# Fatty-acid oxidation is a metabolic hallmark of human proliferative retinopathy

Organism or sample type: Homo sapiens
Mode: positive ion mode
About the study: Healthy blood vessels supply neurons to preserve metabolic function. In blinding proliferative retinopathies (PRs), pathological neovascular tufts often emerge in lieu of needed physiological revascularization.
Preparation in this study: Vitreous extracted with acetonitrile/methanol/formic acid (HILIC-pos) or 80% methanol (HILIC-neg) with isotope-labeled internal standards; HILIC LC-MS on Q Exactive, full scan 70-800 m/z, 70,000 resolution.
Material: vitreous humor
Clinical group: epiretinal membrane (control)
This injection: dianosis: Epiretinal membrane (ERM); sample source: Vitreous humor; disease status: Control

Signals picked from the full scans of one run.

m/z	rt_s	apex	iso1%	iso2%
123.080	165	2.3e5	-	-
388.049	165	1.8e5	-	-
144.102	165	1.4e5	-	-
547.055	165	1.2e5	-	-
272.162	165	7.4e4	-	-
276.999	165	3.5e5	-	-
471.380	165	1.1e5	-	-
135.080	166	5.1e5	-	-
165.076	166	2.1e5	-	-
199.168	166	1.9e5	13	-
390.015	166	8.0e4	-	-
354.976	166	7.3e4	-	-
384.077	167	1.0e6	-	-
542.099	167	3.9e5	-	-
333.045	167	1.2e5	-	-
147.065	167	7.2e4	-	-
255.158	167	6.8e4	-	-
540.083	167	4.6e5	-	-
396.114	167	2.2e5	18	-
348.056	167	1.4e5	-	-
330.046	167	1.3e5	-	-
271.045	167	9.0e4	-	-
214.084	167	8.8e4	-	-
383.093	167	8.3e4	-	-
125.071	168	1.7e5	-	-
113.023	168	3.1e5	-	-
299.149	168	1.5e5	20	-
343.986	168	8.4e4	-	-
129.018	169	9.1e5	5	-
85.028	169	2.6e5	-	-
218.996	169	7.1e4	-	-
95.013	169	1.3e6	5	-
237.006	169	9.9e5	6	-
251.185	170	1.4e5	-	-
111.008	170	1.2e5	-	-
159.029	170	1.2e5	-	-
410.039	170	1.1e5	-	-
179.128	170	1.1e5	-	-
225.169	170	7.7e4	-	-
314.983	171	1.5e5	-	-
